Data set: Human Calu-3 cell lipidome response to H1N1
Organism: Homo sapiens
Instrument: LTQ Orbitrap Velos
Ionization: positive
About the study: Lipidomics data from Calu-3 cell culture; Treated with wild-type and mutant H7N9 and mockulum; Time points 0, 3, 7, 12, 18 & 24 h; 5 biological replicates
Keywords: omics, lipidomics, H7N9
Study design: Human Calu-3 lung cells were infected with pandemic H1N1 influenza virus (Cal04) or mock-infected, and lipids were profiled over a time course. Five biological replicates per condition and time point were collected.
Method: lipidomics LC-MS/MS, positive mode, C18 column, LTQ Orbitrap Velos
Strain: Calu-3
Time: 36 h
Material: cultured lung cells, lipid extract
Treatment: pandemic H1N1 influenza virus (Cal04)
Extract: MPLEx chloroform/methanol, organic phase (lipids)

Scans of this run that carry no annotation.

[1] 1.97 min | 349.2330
Peak: 121.0918 / 63; Peak: 149.0123 / 572; Peak: 233.0994 / 897; Peak: 247.1130 / 1000; Peak: 251.0983 / 138; Peak: 265.2204 / 172; Peak: 267.0370 / 90; Peak: 285.7840 / 96; Peak: 287.0867 / 177; Peak: 288.9057 / 71; Peak: 290.9902 / 141; Peak: 293.1957 / 69; Peak: 304.9180 / 191; Peak: 307.7522 / 152; Peak: 308.7886 / 95; Peak: 321.9769 / 136; Peak: 331.1381 / 758; Peak: 332.2004 / 196

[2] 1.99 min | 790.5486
Peak: 234.9340 / 62; Peak: 306.2649 / 75; Peak: 328.6659 / 77; Peak: 339.8144 / 129; Peak: 365.8253 / 41; Peak: 572.5527 / 80; Peak: 605.6460 / 1000; Peak: 711.0249 / 83; Peak: 728.4003 / 114; Peak: 730.9186 / 47; Peak: 747.5632 / 306; Peak: 759.2949 / 87; Peak: 772.4340 / 858; Peak: 773.5729 / 370; Peak: 782.4132 / 131

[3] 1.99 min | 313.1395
Peak: 91.0529 / 210; Peak: 101.0590 / 204; Peak: 110.1031 / 197; Peak: 111.0424 / 1000; Peak: 129.0527 / 488; Peak: 163.1347 / 210; Peak: 177.7904 / 193; Peak: 183.0991 / 379; Peak: 202.9194 / 208; Peak: 217.7750 / 181; Peak: 243.1366 / 201; Peak: 255.8854 / 584; Peak: 271.1602 / 264; Peak: 280.8077 / 980; Peak: 281.8704 / 178; Peak: 290.8034 / 340; Peak: 290.9402 / 254; Peak: 295.2988 / 173

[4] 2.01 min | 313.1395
Peak: 123.1183 / 216; Peak: 149.0200 / 359; Peak: 183.1627 / 909; Peak: 201.1496 / 579; Peak: 205.0793 / 954; Peak: 207.2008 / 299; Peak: 214.8992 / 276; Peak: 235.1578 / 461; Peak: 239.1812 / 324; Peak: 241.2151 / 208; Peak: 253.1307 / 313; Peak: 267.0674 / 574; Peak: 269.1298 / 212; Peak: 270.8238 / 233; Peak: 271.9382 / 294; Peak: 272.9761 / 313; Peak: 281.2893 / 353; Peak: 295.2457 / 1000

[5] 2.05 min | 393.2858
Peak: 113.0560 / 233; Peak: 149.0420 / 908; Peak: 149.9961 / 810; Peak: 167.0965 / 175; Peak: 167.9730 / 171; Peak: 262.0541 / 379; Peak: 263.1683 / 224; Peak: 279.1681 / 248; Peak: 280.1762 / 476; Peak: 281.0557 / 1000; Peak: 332.8719 / 230; Peak: 347.0047 / 192; Peak: 348.9329 / 194; Peak: 352.8369 / 402; Peak: 357.1189 / 196; Peak: 365.9052 / 687; Peak: 374.8864 / 697; Peak: 375.9507 / 224

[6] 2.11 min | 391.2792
Peak: 113.0345 / 262; Peak: 148.9240 / 759; Peak: 166.9406 / 143; Peak: 260.9712 / 203; Peak: 279.0709 / 1000

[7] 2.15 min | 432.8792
Peak: 208.9136 / 69; Peak: 210.9663 / 60; Peak: 212.8995 / 30; Peak: 318.8828 / 109; Peak: 320.8682 / 1000; Peak: 322.8784 / 722; Peak: 415.3259 / 60

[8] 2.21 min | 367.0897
Peak: 95.0939 / 58; Peak: 175.1508 / 53; Peak: 233.2796 / 103; Peak: 251.2376 / 66; Peak: 255.2023 / 71; Peak: 257.1672 / 38; Peak: 277.2358 / 39; Peak: 293.3372 / 32; Peak: 306.7933 / 123; Peak: 308.0522 / 42; Peak: 309.0049 / 1000; Peak: 314.0097 / 32; Peak: 321.2543 / 40; Peak: 325.9213 / 62; Peak: 331.1916 / 54; Peak: 339.9766 / 438; Peak: 349.2961 / 395; Peak: 350.2831 / 41

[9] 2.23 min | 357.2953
Peak: 115.0374 / 248; Peak: 227.9214 / 50; Peak: 267.9639 / 412; Peak: 298.8419 / 51; Peak: 316.8535 / 1000; Peak: 317.8572 / 53; Peak: 326.8485 / 278

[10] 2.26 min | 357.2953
Peak: 113.0509 / 60; Peak: 115.0423 / 252; Peak: 132.9383 / 198; Peak: 227.0733 / 181; Peak: 245.0942 / 1000; Peak: 265.2393 / 36; Peak: 315.9286 / 46; Peak: 338.9104 / 65; Peak: 339.9076 / 93

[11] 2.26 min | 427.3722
Peak: 101.0584 / 490; Peak: 111.0425 / 1000; Peak: 129.0528 / 674; Peak: 136.0598 / 272; Peak: 147.0631 / 87; Peak: 269.2055 / 40; Peak: 348.0657 / 63

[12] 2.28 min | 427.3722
Peak: 111.0336 / 32; Peak: 128.9570 / 109; Peak: 269.1512 / 1000; Peak: 287.1427 / 292; Peak: 409.9588 / 50
